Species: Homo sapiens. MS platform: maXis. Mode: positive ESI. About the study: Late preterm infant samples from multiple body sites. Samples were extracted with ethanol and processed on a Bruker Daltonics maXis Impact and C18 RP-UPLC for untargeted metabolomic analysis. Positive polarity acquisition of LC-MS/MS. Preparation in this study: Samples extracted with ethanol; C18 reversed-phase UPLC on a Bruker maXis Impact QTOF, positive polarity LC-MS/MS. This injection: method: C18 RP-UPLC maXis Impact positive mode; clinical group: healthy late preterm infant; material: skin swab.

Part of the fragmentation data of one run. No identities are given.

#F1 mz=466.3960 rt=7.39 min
89.063 (100), 133.089 (95), 85.104 (30), 177.117 (27), 283.184 (12), 463.314 (12), 239.153 (11), 71.087 (9), 134.096 (8), 318.210 (8), 90.066 (7), 195.126 (7), 151.108 (6), 318.714 (6), 289.167 (6), 97.103 (6), 221.142 (6), 99.120 (6)

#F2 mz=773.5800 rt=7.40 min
133.089 (100), 177.117 (50), 89.063 (41), 183.215 (15), 271.270 (10), 127.152 (9), 134.093 (9), 227.243 (9), 221.144 (8), 315.297 (8), 178.121 (8), 175.102 (8), 707.512 (8), 741.450 (6), 131.073 (6), 85.103 (6), 265.172 (6), 773.578 (5)

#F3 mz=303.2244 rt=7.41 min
89.026 (100), 145.090 (35), 71.016 (28), 99.011 (7), 205.019 (5)

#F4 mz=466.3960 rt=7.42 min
133.089 (100), 89.062 (91), 177.115 (31), 85.106 (21), 318.212 (21), 333.198 (18), 239.154 (14), 283.183 (14), 195.125 (12), 71.089 (10), 134.093 (9), 318.715 (9), 289.167 (8), 99.120 (7), 463.313 (6), 377.221 (6), 178.124 (5), 107.072 (5)

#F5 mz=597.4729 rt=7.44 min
133.090 (100), 89.063 (55), 177.117 (47), 384.256 (15), 183.215 (13), 85.104 (11), 221.144 (9), 415.263 (7), 134.093 (7), 384.756 (7), 117.093 (6), 71.088 (5), 178.118 (5), 271.269 (5), 318.213 (5), 371.238 (5), 127.151 (5), 113.136 (5)

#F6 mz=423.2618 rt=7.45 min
180.994 (100), 152.999 (45), 162.983 (31), 199.005 (16), 134.988 (10), 237.058 (6), 181.998 (5)

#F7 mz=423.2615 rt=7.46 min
180.994 (100), 152.999 (48), 162.983 (35), 199.005 (16), 134.988 (12), 181.997 (5), 237.058 (4)

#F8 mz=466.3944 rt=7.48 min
133.090 (100), 180.995 (80), 89.063 (78), 252.173 (37), 177.116 (30), 152.998 (23), 85.104 (22), 283.181 (14), 199.006 (12), 237.059 (12), 161.069 (11), 162.984 (10), 239.156 (8), 134.091 (7), 71.087 (7), 195.126 (6), 134.990 (6), 277.099 (6)

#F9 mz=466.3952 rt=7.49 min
133.089 (100), 89.063 (97), 180.994 (66), 177.116 (31), 252.170 (24), 85.104 (20), 71.089 (18), 283.180 (14), 162.981 (14), 152.997 (11), 199.005 (11), 237.054 (10), 239.151 (8), 253.175 (8), 195.127 (7), 161.071 (6), 113.135 (6), 134.092 (6)

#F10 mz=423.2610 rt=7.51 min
180.994 (100), 152.998 (52), 162.983 (36), 199.005 (15), 134.988 (12), 181.998 (4), 237.057 (4), 89.063 (4), 133.089 (3)

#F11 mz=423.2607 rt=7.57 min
180.994 (100), 152.998 (51), 162.983 (38), 199.005 (18), 134.987 (10), 237.057 (5), 181.997 (4)

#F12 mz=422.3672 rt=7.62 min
180.993 (100), 89.062 (50), 133.089 (43), 152.998 (43), 162.982 (36), 199.003 (22), 239.156 (17), 177.117 (13), 134.988 (13), 71.088 (7), 85.102 (7), 195.127 (6), 182.000 (5), 237.059 (5), 134.093 (4), 151.095 (3), 134.968 (3)

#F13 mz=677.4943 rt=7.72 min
677.495 (100), 365.144 (27), 337.112 (15), 366.148 (5), 675.472 (2), 338.114 (2)

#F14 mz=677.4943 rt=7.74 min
677.495 (100), 365.143 (27), 337.112 (13), 366.146 (5), 338.115 (2), 675.423 (2), 355.294 (1)

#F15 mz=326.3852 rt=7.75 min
326.385 (100), 186.226 (22), 187.229 (4), 184.209 (2), 91.058 (1)

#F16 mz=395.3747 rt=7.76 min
145.104 (100), 159.119 (88), 395.375 (76), 147.121 (44), 133.103 (40), 131.089 (31), 95.088 (27), 173.135 (23), 109.104 (22), 161.136 (22), 157.104 (21), 213.168 (20), 89.062 (20), 199.151 (19), 160.123 (19), 143.088 (18), 185.136 (17), 107.089 (16)

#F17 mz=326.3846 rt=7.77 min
326.384 (100), 186.227 (24), 184.214 (3), 251.085 (2), 187.226 (2), 183.079 (2)

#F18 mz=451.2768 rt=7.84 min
451.275 (100), 233.160 (6), 229.161 (5), 395.212 (5), 205.161 (5), 133.099 (5), 449.300 (4), 435.333 (4), 239.155 (4), 448.324 (3), 149.061 (3), 383.332 (3)

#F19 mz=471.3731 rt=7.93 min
471.373 (100), 437.352 (10), 453.348 (5), 469.345 (4), 454.350 (3), 438.355 (3), 411.377 (2), 413.340 (2)

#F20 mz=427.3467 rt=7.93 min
427.347 (100), 225.082 (7), 145.104 (5), 151.080 (4), 197.087 (4), 179.074 (4), 411.371 (3), 159.123 (3), 312.308 (3), 131.085 (3), 187.151 (3)

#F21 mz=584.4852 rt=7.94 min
133.087 (100), 89.063 (86), 483.375 (49), 177.115 (45), 227.132 (26), 558.021 (26), 581.396 (26), 484.380 (25), 582.877 (25), 85.108 (24), 134.091 (24), 582.315 (22), 337.106 (22), 267.162 (20)

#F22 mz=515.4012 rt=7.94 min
515.401 (100), 513.378 (7), 513.328 (4)

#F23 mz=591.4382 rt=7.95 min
411.371 (100), 589.440 (56), 412.374 (30), 413.379 (5), 591.442 (4), 429.386 (4)

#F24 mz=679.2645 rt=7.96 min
677.494 (100), 365.144 (65), 337.113 (32), 366.146 (20), 338.111 (5)

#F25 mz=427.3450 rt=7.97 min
427.346 (100), 381.322 (13), 382.325 (7), 225.168 (5), 425.335 (4), 151.081 (3), 175.119 (3)

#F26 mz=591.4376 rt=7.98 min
411.371 (100), 589.440 (54), 412.373 (31), 591.442 (6), 413.378 (5)

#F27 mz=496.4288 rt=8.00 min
493.339 (100), 494.343 (60), 439.205 (15), 383.141 (9), 133.088 (8), 450.351 (6)

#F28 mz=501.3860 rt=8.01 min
501.385 (100), 499.363 (3), 433.196 (2), 261.118 (1)

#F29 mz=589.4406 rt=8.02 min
589.440 (100), 411.370 (19), 412.374 (5), 429.382 (1), 587.401 (1), 393.361 (1), 133.089 (1), 177.116 (1)

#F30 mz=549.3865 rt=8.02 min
549.386 (100), 546.417 (41), 547.412 (13), 337.114 (11), 547.373 (11), 338.112 (3), 545.412 (2), 233.088 (1)

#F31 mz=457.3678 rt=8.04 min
455.360 (100), 421.354 (47), 422.359 (14), 439.365 (13), 437.346 (9), 133.103 (7), 215.146 (5), 403.345 (5), 203.149 (5), 175.153 (5), 440.373 (5), 438.351 (4), 121.103 (4), 161.133 (4), 189.167 (4), 159.117 (3), 149.136 (3), 193.163 (3)

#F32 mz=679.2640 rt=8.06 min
365.144 (100), 337.112 (52), 677.491 (46), 366.146 (22), 338.115 (9), 367.150 (3)

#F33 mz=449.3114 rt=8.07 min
449.312 (100), 447.293 (6), 133.091 (4), 446.346 (3)

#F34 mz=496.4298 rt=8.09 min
493.341 (100), 494.345 (51), 365.201 (43), 441.226 (32), 89.064 (32), 133.091 (29), 439.203 (18), 85.103 (15), 195.127 (15), 494.281 (13), 177.120 (13), 442.215 (12)

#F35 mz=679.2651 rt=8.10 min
365.143 (100), 337.111 (58), 677.491 (55), 366.145 (25), 338.114 (11), 367.150 (3)

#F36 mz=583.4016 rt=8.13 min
583.404 (100), 558.025 (4), 581.381 (3), 267.158 (3), 133.085 (2), 389.263 (2), 483.373 (2), 227.135 (2), 581.432 (2), 580.889 (2), 246.958 (1)

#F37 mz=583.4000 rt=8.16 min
583.404 (100), 580.391 (4), 133.087 (3), 117.094 (3), 567.447 (3), 581.365 (3), 558.027 (3), 483.379 (3), 581.402 (2), 267.162 (2), 89.062 (2), 157.106 (2), 189.116 (2), 227.131 (2), 581.304 (2)

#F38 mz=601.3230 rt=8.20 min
601.323 (100), 315.103 (34), 527.248 (17), 545.259 (17), 259.039 (14), 499.252 (11), 471.185 (11), 179.071 (11), 546.265 (5), 528.250 (5), 316.106 (5), 501.267 (4), 443.188 (3), 500.254 (3), 472.187 (3), 177.031 (2), 445.209 (2), 427.194 (2)

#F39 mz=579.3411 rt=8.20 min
262.999 (100), 180.993 (42), 235.004 (33), 244.990 (18), 319.063 (14), 199.003 (9), 219.009 (9), 449.201 (9), 264.004 (8), 237.058 (7), 162.982 (7), 393.139 (6), 152.997 (6), 216.993 (6), 281.011 (5), 291.072 (5), 375.128 (5), 337.075 (4)

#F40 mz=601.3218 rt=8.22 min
601.322 (100), 315.102 (37), 527.247 (16), 545.258 (16), 259.039 (15), 179.071 (13), 499.253 (12), 471.185 (10), 501.267 (5), 546.262 (5), 316.106 (5), 443.189 (4), 528.252 (4), 177.031 (3), 500.256 (3), 445.204 (2), 427.194 (2), 472.186 (2)

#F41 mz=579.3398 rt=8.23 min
262.999 (100), 180.993 (41), 235.005 (33), 244.989 (20), 319.063 (12), 237.056 (9), 264.002 (9), 199.003 (9), 219.009 (8), 162.983 (7), 449.204 (7), 216.995 (7), 152.998 (6), 375.127 (5), 393.138 (4), 291.068 (4), 281.012 (4), 337.073 (3)

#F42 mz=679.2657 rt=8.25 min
365.144 (100), 337.111 (44), 366.147 (25), 637.319 (12), 338.114 (12), 581.247 (10), 393.096 (4), 582.260 (4), 367.151 (4), 677.481 (3)

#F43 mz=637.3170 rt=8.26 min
581.254 (100), 637.317 (38), 582.256 (33), 525.189 (32), 393.093 (31), 337.030 (19), 526.190 (8), 583.256 (7), 147.119 (7), 325.203 (7), 337.110 (6), 394.099 (5), 469.128 (4), 338.031 (3)

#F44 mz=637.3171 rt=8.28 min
581.253 (100), 393.094 (40), 637.316 (35), 525.189 (33), 582.259 (29), 337.030 (29), 526.195 (9), 325.203 (7), 147.120 (6), 469.124 (6), 337.109 (6), 394.098 (6), 583.264 (5), 239.050 (4), 449.154 (3), 338.030 (3)

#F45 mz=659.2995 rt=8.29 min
659.298 (100), 657.464 (47), 136.068 (5), 655.452 (5)

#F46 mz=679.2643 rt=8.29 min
365.142 (100), 337.110 (52), 366.146 (24), 581.257 (16), 338.113 (13), 637.325 (9), 676.484 (7), 675.482 (5), 677.458 (5), 582.255 (5), 638.309 (4), 525.192 (4)

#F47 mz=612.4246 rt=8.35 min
612.423 (100), 315.104 (3), 609.355 (3), 609.439 (3), 609.873 (2), 283.267 (2), 180.990 (2), 287.103 (2), 609.919 (2), 284.271 (2), 610.358 (2), 133.088 (2), 317.177 (2), 265.123 (2), 117.094 (2), 269.144 (1), 209.063 (1), 610.429 (1)

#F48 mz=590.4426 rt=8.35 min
587.423 (100), 588.424 (44), 117.094 (14), 209.062 (6), 175.135 (5), 411.365 (5), 157.128 (5), 99.083 (5), 397.224 (5), 533.257 (4), 155.077 (3), 143.037 (3)

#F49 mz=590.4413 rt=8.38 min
587.427 (100), 588.425 (48), 117.092 (20), 108.088 (14), 87.048 (10), 379.213 (6), 331.218 (5), 157.127 (5), 587.329 (5), 215.135 (5)

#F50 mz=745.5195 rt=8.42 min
745.519 (100), 309.277 (2), 337.109 (2), 743.453 (1), 133.088 (1), 742.512 (1), 139.118 (1), 365.149 (1)

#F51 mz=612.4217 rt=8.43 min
612.424 (100), 317.183 (4), 609.401 (4), 609.354 (4), 283.267 (3), 365.137 (3), 610.371 (3), 315.167 (3), 459.285 (3), 177.123 (2), 337.109 (2)

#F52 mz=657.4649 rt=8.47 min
657.466 (100), 655.447 (3), 654.452 (2), 337.112 (2), 339.117 (1), 310.289 (1), 654.937 (1)

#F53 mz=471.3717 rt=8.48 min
471.373 (100), 469.376 (14), 251.051 (13), 307.113 (11), 363.178 (5)

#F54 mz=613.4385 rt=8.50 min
613.439 (100), 611.415 (30), 611.920 (19), 317.172 (2), 427.354 (2), 611.309 (1)

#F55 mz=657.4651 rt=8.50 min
657.467 (100), 655.449 (7), 337.115 (5), 655.488 (5)

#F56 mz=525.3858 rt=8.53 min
525.383 (100), 523.369 (11), 522.604 (5), 211.098 (2), 201.166 (2), 523.608 (2)

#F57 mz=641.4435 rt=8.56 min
641.443 (100), 337.108 (11), 325.202 (8), 305.164 (3), 639.444 (3), 563.380 (2), 186.129 (2), 447.301 (1), 338.113 (1)

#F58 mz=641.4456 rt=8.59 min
641.444 (100), 325.203 (9), 337.110 (5), 638.423 (2), 639.400 (2), 639.472 (1), 326.208 (1), 305.155 (1), 325.164 (1)

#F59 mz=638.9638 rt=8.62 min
337.113 (100), 325.203 (74), 637.439 (45), 326.206 (23), 117.093 (21), 505.343 (21), 338.113 (21), 621.426 (20), 305.166 (18), 636.461 (15)

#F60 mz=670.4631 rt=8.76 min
670.464 (100), 667.406 (4), 667.516 (3), 365.142 (2), 117.092 (2), 175.133 (2), 668.418 (2), 505.341 (1), 668.524 (1), 325.203 (1), 366.144 (1), 326.209 (1)

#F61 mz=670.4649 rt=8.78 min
670.465 (100), 667.518 (3), 667.423 (2), 668.415 (2), 157.107 (1), 505.343 (1), 668.369 (1), 563.391 (1), 325.203 (1), 365.137 (1), 447.297 (1), 117.093 (1)

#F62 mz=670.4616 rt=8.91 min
670.461 (100), 667.418 (13), 668.416 (6), 365.139 (6), 197.013 (6), 325.203 (5), 668.943 (4), 313.204 (4), 668.530 (4), 115.078 (3)

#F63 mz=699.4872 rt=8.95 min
699.484 (100), 349.189 (3), 337.109 (2), 175.137 (2), 697.465 (2), 697.968 (2), 459.321 (2), 401.233 (1)

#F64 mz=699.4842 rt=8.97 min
699.483 (100), 117.093 (3), 447.299 (2), 389.256 (2), 505.347 (2), 233.177 (1), 621.420 (1), 186.128 (1), 697.479 (1), 313.202 (1), 337.109 (1), 563.382 (1), 696.449 (1), 697.960 (1)

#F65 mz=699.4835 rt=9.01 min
699.483 (100), 505.342 (2), 563.388 (1), 389.255 (1), 447.302 (1), 117.092 (1), 337.106 (1), 175.135 (1), 384.333 (1), 679.476 (1), 697.463 (1), 157.108 (1), 313.209 (1), 487.328 (1), 697.422 (1), 621.443 (1), 371.244 (1), 186.128 (1)

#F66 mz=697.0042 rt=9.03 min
384.330 (100), 693.472 (62), 665.604 (48), 694.470 (46), 447.300 (43), 505.337 (43), 389.255 (38), 401.362 (36), 337.114 (29), 679.473 (26), 695.465 (25), 621.430 (20), 329.191 (19)

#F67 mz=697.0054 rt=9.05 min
384.332 (100), 401.356 (40), 665.608 (28), 117.093 (8), 693.459 (8), 389.258 (7), 447.304 (6), 385.328 (6), 694.478 (6), 563.381 (5), 115.077 (5), 505.348 (5), 175.136 (5), 621.424 (5), 337.111 (5), 695.496 (4), 81.070 (4), 695.451 (4)

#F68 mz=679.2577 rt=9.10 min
365.140 (100), 337.108 (50), 645.632 (20), 366.143 (18), 381.387 (17), 338.112 (9), 646.642 (7), 382.392 (6), 677.467 (5), 364.359 (3), 367.149 (3)

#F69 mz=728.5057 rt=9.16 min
728.505 (100), 725.834 (10), 725.503 (8), 726.169 (5), 726.504 (4), 117.093 (3), 724.975 (3), 447.297 (2), 563.379 (2), 175.131 (2), 505.337 (1), 726.839 (1), 215.146 (1), 621.429 (1), 186.129 (1), 389.254 (1), 679.467 (1), 337.105 (1)

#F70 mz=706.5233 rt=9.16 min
365.139 (100), 117.093 (28), 175.135 (27), 108.087 (26), 366.142 (25), 233.178 (14), 702.948 (14), 115.078 (13), 87.047 (13), 703.475 (12), 157.125 (11), 703.539 (10), 137.108 (10), 337.108 (8), 166.129 (7), 703.645 (7), 99.081 (6), 173.118 (6)

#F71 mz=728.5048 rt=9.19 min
728.504 (100), 725.503 (7), 725.839 (4), 726.506 (3), 726.175 (3), 447.302 (3), 563.381 (2), 389.252 (2), 117.093 (1), 505.344 (1), 621.428 (1), 726.842 (1), 157.106 (1), 175.137 (1), 331.217 (1), 337.111 (1), 186.127 (1), 313.201 (1)

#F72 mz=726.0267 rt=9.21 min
337.109 (100), 117.093 (62), 447.303 (58), 505.340 (56), 723.402 (48), 186.129 (47), 621.420 (44), 724.410 (43), 563.381 (40), 331.212 (38), 724.476 (37), 679.471 (32), 723.606 (32), 233.180 (32), 389.256 (28), 157.108 (28), 723.490 (24), 175.133 (24)

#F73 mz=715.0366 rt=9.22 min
389.256 (100), 447.298 (92), 117.093 (75), 563.382 (65), 505.343 (64), 175.135 (62), 621.427 (50), 679.467 (40), 233.179 (39), 331.209 (38), 115.075 (32), 186.128 (24), 371.245 (23), 564.385 (23), 157.104 (22), 313.198 (22), 506.347 (21), 448.301 (21)

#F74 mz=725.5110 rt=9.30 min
725.502 (100), 723.400 (78), 337.112 (30), 505.333 (16), 175.134 (15), 186.127 (13), 389.255 (12), 621.413 (11), 611.283 (10), 667.344 (9), 563.384 (9), 99.081 (9), 117.094 (9), 387.249 (8), 679.473 (8)
